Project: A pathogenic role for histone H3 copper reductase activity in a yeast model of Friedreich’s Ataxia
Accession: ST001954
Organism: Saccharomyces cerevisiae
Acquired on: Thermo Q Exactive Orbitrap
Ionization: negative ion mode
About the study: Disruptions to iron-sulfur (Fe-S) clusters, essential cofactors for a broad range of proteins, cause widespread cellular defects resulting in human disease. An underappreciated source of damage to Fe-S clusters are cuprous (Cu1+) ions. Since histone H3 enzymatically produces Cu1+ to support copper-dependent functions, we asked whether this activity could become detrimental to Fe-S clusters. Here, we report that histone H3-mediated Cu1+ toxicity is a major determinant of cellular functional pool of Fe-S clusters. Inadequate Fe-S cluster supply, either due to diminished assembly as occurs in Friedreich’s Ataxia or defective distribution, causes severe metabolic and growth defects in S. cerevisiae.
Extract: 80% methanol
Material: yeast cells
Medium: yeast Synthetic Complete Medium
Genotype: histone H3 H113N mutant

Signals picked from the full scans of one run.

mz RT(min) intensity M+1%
132.012 9.53 3.8e4 -
289.033 9.58 1.5e6 8
307.151 9.58 1.2e6 13
378.098 9.58 1.1e6 14
344.098 9.58 8.9e5 13
266.968 9.58 7.9e5 -
134.060 9.58 6.8e5 -
168.990 9.58 6.1e5 -
387.010 9.58 5.0e5 -
164.034 9.58 3.5e5 -
208.061 9.58 3.5e5 -
558.122 9.58 3.2e5 -
405.128 9.58 2.6e5 -
597.194 9.58 2.5e5 -
220.061 9.58 2.2e5 -
180.054 9.58 1.9e5 -
217.119 9.58 1.7e5 -
592.024 9.58 1.6e5 -
176.034 9.58 1.3e5 -
566.106 9.58 1.2e5 -
188.544 9.58 1.2e5 -
358.114 9.58 1.1e5 -
116.049 9.58 9.9e4 -
190.050 9.58 9.8e4 -
408.108 9.58 9.1e4 -
129.091 9.58 5.4e4 -
97.028 9.58 5.1e4 -
253.217 9.58 5.0e4 -
386.016 9.63 4.8e5 -
695.171 9.63 4.5e5 -
468.091 9.63 3.1e5 -
177.003 9.63 2.9e5 -
177.988 9.63 2.2e5 -
280.083 9.63 1.8e5 -
119.034 9.63 1.6e5 -
445.146 9.63 1.2e5 -
87.044 9.63 1.1e5 -
665.215 9.63 5.8e4 -
144.011 9.63 4.7e4 -
154.043 9.63 4.5e4 -
288.131 9.68 7.6e5 11
105.018 9.68 7.1e5 -
196.894 9.68 3.0e5 -
439.096 9.68 2.3e5 39
184.024 9.68 2.2e5 -
127.996 9.68 1.7e5 -
305.045 9.68 1.3e5 -
406.092 9.68 1.2e5 -
139.006 9.68 1.1e5 -
274.981 9.68 6.4e4 -
244.061 9.68 6.2e4 -
161.008 9.68 4.9e4 -
438.107 9.68 4.9e4 -
126.019 9.68 4.9e4 -
328.058 9.68 4.6e4 -
156.029 9.68 4.4e4 -
136.990 9.68 4.2e4 -
217.082 9.68 3.7e4 -
287.100 9.73 1.2e5 -
306.095 9.73 9.6e4 -
482.102 9.73 9.5e4 -
578.177 9.73 6.8e4 -
251.051 9.73 5.5e4 -
105.037 9.73 5.1e4 -
282.003 9.73 4.2e4 -
158.060 9.73 3.7e4 -
387.092 9.78 5.6e5 -
201.135 9.78 4.7e5 -
271.105 9.78 2.0e5 -
184.001 9.78 1.5e5 -
761.002 9.78 5.5e4 -
182.972 9.78 4.7e4 -
123.901 9.78 4.5e4 -
110.071 9.78 4.4e4 -
152.985 9.83 1.5e6 -
329.021 9.83 1.8e5 -
112.998 9.83 3.2e4 -
319.044 9.88 4.4e5 -
170.996 9.88 2.3e5 -
481.107 9.88 1.9e5 -
364.082 9.88 1.8e5 -
240.050 9.88 1.0e5 -
77.013 9.88 6.5e4 -
159.065 9.88 4.5e4 -
527.957 9.93 1.5e6 23
500.972 9.93 1.3e6 10
407.124 9.93 1.1e6 14
263.475 9.93 9.8e5 20
448.080 9.93 5.0e5 -
426.023 9.93 5.0e5 -
140.034 9.93 3.7e5 -
536.112 9.93 3.6e5 20
273.013 9.93 3.0e5 -
323.028 9.93 2.8e5 -
200.993 9.93 2.1e5 -
284.978 9.93 2.0e5 -
570.963 9.93 1.7e5 -
442.975 9.93 1.6e5 -
267.553 9.93 1.5e5 -
603.965 9.93 1.4e5 -
625.934 9.93 1.4e5 -
264.474 9.93 1.3e5 -
200.986 9.93 1.2e5 -
139.006 9.93 1.1e5 -
252.490 9.93 1.1e5 -
276.981 9.93 9.8e4 -
157.050 9.93 8.9e4 -
523.057 9.93 7.8e4 -
96.044 9.93 6.8e4 -
128.022 9.93 4.7e4 -
211.001 9.93 4.5e4 -
825.078 9.93 3.9e4 -
272.000 9.98 1.4e6 7
425.081 9.98 1.1e6 16
663.025 9.98 5.0e5 16
336.141 9.98 2.7e5 -
308.978 9.98 2.0e5 -
133.032 9.98 1.5e5 -
369.977 9.98 1.3e5 -
213.007 9.98 9.8e4 -
766.019 9.98 9.4e4 -
85.003 9.98 6.6e4 -
306.219 9.98 4.9e4 -
149.046 9.98 4.3e4 -
435.066 10.03 8.5e5 -
241.012 10.03 6.8e5 -
361.029 10.03 5.5e5 -
259.067 10.03 3.6e5 -
532.029 10.03 1.8e5 -
306.132 10.03 6.5e4 -
193.061 10.03 5.1e4 -
357.107 10.03 4.6e4 -
179.019 10.03 4.3e4 -
455.124 10.08 1.1e6 19
302.147 10.08 9.5e5 11
274.141 10.08 8.3e5 -
566.106 10.08 6.4e5 21
199.000 10.08 5.6e5 -
485.097 10.08 4.2e5 32
368.059 10.08 3.1e5 -
577.129 10.08 3.0e5 -
454.976 10.08 2.7e5 -
742.069 10.08 2.7e5 -
415.076 10.08 2.4e5 -
617.029 10.08 2.4e5 -
373.100 10.08 1.9e5 -
971.201 10.08 1.8e5 42
158.045 10.08 1.5e5 -
148.039 10.08 9.0e4 -
509.084 10.08 8.6e4 -
406.075 10.08 8.5e4 -
309.506 10.08 7.9e4 -
378.981 10.08 6.2e4 -
470.110 10.08 6.0e4 -
342.929 10.08 6.0e4 -
184.975 10.08 5.9e4 -
664.083 10.08 5.2e4 -
91.029 10.08 4.8e4 -
152.071 10.08 4.7e4 -
170.045 10.08 4.3e4 -
159.022 10.08 3.6e4 -
381.203 10.08 3.1e4 -
601.139 10.13 1.4e6 20
503.092 10.13 8.4e5 18
125.023 10.13 4.4e5 -
258.978 10.13 2.7e5 -
699.116 10.13 2.5e5 -
187.024 10.13 2.3e5 -
564.063 10.13 1.7e5 -
158.027 10.13 9.1e4 -
553.102 10.13 7.8e4 -
253.087 10.13 7.2e4 -
306.058 10.13 7.0e4 -
233.154 10.13 4.1e4 -
185.081 10.13 3.8e4 -
117.054 10.13 3.6e4 -
165.074 10.13 3.1e4 -
275.088 10.18 1.2e6 10
384.115 10.18 1.1e6 12
393.109 10.18 7.5e5 -
537.063 10.18 3.2e5 -
387.115 10.18 2.4e5 -
488.162 10.18 1.2e5 -
648.193 10.18 1.2e5 -
538.128 10.18 1.0e5 -
336.087 10.18 1.0e5 -
96.979 10.18 9.2e4 -
99.007 10.18 7.2e4 -
268.560 10.18 5.2e4 -
170.081 10.18 4.4e4 -
115.050 10.18 3.6e4 -
507.140 10.23 4.7e5 -
479.091 10.23 3.8e5 -
340.968 10.23 2.6e5 -
253.066 10.23 1.4e5 -
154.974 10.23 1.3e5 -
386.979 10.23 1.0e5 -
380.015 10.23 9.5e4 -
377.013 10.23 8.6e4 -
502.090 10.23 8.6e4 -
325.000 10.23 6.0e4 -
354.983 10.23 4.9e4 -
123.901 10.23 4.5e4 -
127.039 10.23 4.0e4 -
105.935 10.23 3.9e4 -
118.997 10.23 3.2e4 -
282.963 10.28 1.5e6 3
492.069 10.28 9.1e5 14
349.054 10.28 4.5e5 -
284.911 10.28 3.7e5 -
262.963 10.28 1.8e5 -
484.086 10.28 1.6e5 -
435.048 10.28 1.5e5 -
184.957 10.28 1.5e5 -
184.976 10.28 1.4e5 -
380.940 10.28 1.3e5 -
226.941 10.28 1.3e5 -
376.011 10.28 1.3e5 -
324.918 10.28 8.9e4 -
206.967 10.28 5.9e4 -
914.181 10.28 5.7e4 -
318.023 10.28 5.5e4 -
456.586 10.28 5.1e4 -
128.053 10.28 5.1e4 -
358.125 10.28 4.6e4 -
304.944 10.28 4.6e4 -
88.039 10.33 1.6e6 -
403.064 10.33 3.1e5 -
261.073 10.33 1.4e5 -
499.987 10.33 9.8e4 -
502.030 10.33 9.8e4 -
475.125 10.33 6.4e4 -
332.038 10.33 4.6e4 -
157.086 10.33 3.6e4 -
173.081 10.33 2.8e4 -
404.053 10.39 8.9e5 -
220.046 10.39 8.3e5 -
288.084 10.39 4.4e5 11
643.117 10.39 4.0e5 25
398.103 10.39 2.2e5 -
244.023 10.39 1.9e5 -
210.991 10.39 1.8e5 -
128.073 10.39 1.7e5 -
128.030 10.39 1.5e5 -
321.055 10.39 1.3e5 -
328.058 10.39 1.1e5 -
216.928 10.39 7.4e4 -
168.049 10.39 5.7e4 -
575.122 10.39 4.7e4 -
118.950 10.39 4.4e4 -
314.905 10.39 4.4e4 -
182.957 10.39 4.1e4 -
94.992 10.39 3.8e4 -
74.993 10.39 3.3e4 -
116.958 10.39 3.3e4 -
406.049 10.39 3.1e4 -
338.066 10.44 1.0e6 -
128.029 10.44 1.5e5 -
682.182 10.44 1.1e5 -
586.095 10.44 1.0e5 -
450.119 10.44 1.0e5 -
426.036 10.44 7.8e4 -
535.085 10.44 7.3e4 -
237.091 10.44 6.8e4 -
209.030 10.44 4.4e4 -
99.044 10.44 4.2e4 -
161.008 10.44 3.3e4 -
249.145 10.49 2.3e5 -
274.057 10.49 7.4e4 -
239.140 10.49 6.9e4 -
238.108 10.49 5.4e4 -
187.144 10.49 5.0e4 -
144.974 10.49 3.1e4 -
421.075 10.54 9.0e5 12
236.023 10.54 3.9e5 -
474.059 10.54 1.6e5 -
140.071 10.54 6.8e4 -
159.029 10.54 5.7e4 -
254.078 10.54 3.8e4 -
275.088 10.59 1.4e6 11
282.953 10.59 1.1e6 -
306.067 10.59 7.8e5 -
244.952 10.59 2.9e5 -
88.987 10.59 2.3e5 -
281.045 10.59 7.5e4 -
807.080 10.64 9.9e5 -
176.926 10.64 8.1e5 -
174.936 10.64 5.5e5 -
96.932 10.64 5.0e5 -
373.055 10.64 3.0e5 -
710.224 10.64 2.0e5 -
128.018 10.64 1.9e5 -
304.061 10.64 1.2e5 -
347.022 10.64 1.1e5 -
79.956 10.69 9.6e5 -
216.909 10.69 8.9e5 -
198.918 10.69 7.7e5 -
198.927 10.69 5.6e5 -
314.877 10.69 3.6e5 -
308.048 10.69 3.5e5 -
197.922 10.69 3.1e5 -
178.912 10.69 2.6e5 -
406.015 10.69 2.1e5 -
277.555 10.69 2.1e5 -
136.939 10.69 1.8e5 -
196.885 10.69 1.7e5 -
216.896 10.69 1.6e5 -
682.219 10.69 1.5e5 -
354.608 10.69 1.5e5 -
196.996 10.69 1.4e5 -
98.981 10.69 1.3e5 -
330.842 10.69 1.1e5 -
243.062 10.69 1.1e5 -
95.024 10.69 1.1e5 -
197.930 10.69 9.5e4 -
162.957 10.69 9.4e4 -
185.111 10.69 8.2e4 -
182.991 10.69 7.7e4 -
252.030 10.69 6.4e4 -
117.074 10.69 6.0e4 -
292.895 10.75 1.6e6 -
194.999 10.75 1.6e6 -
404.044 10.75 1.2e6 12
96.934 10.75 1.2e6 -
522.951 10.75 1.1e6 -
96.963 10.75 9.2e5 -
96.933 10.75 8.9e5 -
194.857 10.75 8.4e5 -
194.950 10.75 6.8e5 -
96.954 10.75 6.3e5 -
194.904 10.75 5.9e5 -
314.864 10.75 2.8e5 -
254.894 10.75 2.3e5 -
259.839 10.75 2.0e5 -
124.954 10.75 1.8e5 -
98.944 10.75 1.7e5 -
294.890 10.75 1.7e5 -
359.040 10.75 1.6e5 -
340.605 10.75 1.5e5 -
426.980 10.75 1.3e5 -
100.959 10.75 1.3e5 -
253.012 10.75 1.2e5 -
152.917 10.75 8.6e4 -
99.007 10.75 8.2e4 -
232.874 10.75 6.1e4 -
424.985 10.80 1.0e6 -
655.042 10.80 8.1e5 -
261.073 10.80 4.8e5 -
118.941 10.80 3.4e5 -
131.064 10.80 8.6e4 -
165.066 10.80 6.5e4 -
131.121 10.80 6.3e4 -
123.055 10.80 5.6e4 -
180.077 10.80 5.4e4 -
137.004 10.85 4.1e5 -
557.074 10.85 3.8e5 -
128.051 10.85 1.8e5 -
595.069 10.85 1.5e5 -
195.051 10.85 1.2e5 -
159.077 10.85 8.9e4 -
165.074 10.85 3.6e4 -
497.102 10.90 1.0e6 19
602.898 10.90 2.3e5 -
187.024 10.90 2.1e5 -
539.984 10.90 1.2e5 -
173.032 10.90 1.2e5 -
157.097 10.90 1.1e5 -
132.078 10.90 7.4e4 -
532.124 10.90 6.2e4 -
115.050 10.90 3.2e4 -
112.998 10.90 2.8e4 -
251.962 10.95 1.4e6 23
190.989 10.95 1.3e6 -
442.017 10.95 1.1e6 13
191.046 10.95 1.0e6 -
402.995 10.95 5.4e5 -
217.015 10.95 3.9e5 -
273.465 10.95 3.0e5 -
78.958 10.95 2.8e5 -
637.020 10.95 2.6e5 -
190.947 10.95 2.4e5 -
191.005 10.95 2.3e5 -
310.957 10.95 2.0e5 -
265.467 10.95 2.0e5 -
147.029 10.95 1.9e5 -
388.065 10.95 1.3e5 -
240.977 10.95 1.2e5 -
216.020 10.95 1.1e5 -
522.941 10.95 9.9e4 -
408.923 10.95 9.5e4 -
189.073 10.95 6.5e4 -
215.009 10.95 6.1e4 -
253.217 10.95 4.6e4 -
193.061 10.95 3.8e4 -
203.049 10.95 3.6e4 -
130.041 10.95 3.3e4 -
154.050 10.95 3.0e4 -
212.989 11.01 1.3e6 10
85.028 11.01 9.2e5 4
87.007 11.01 7.2e5 -
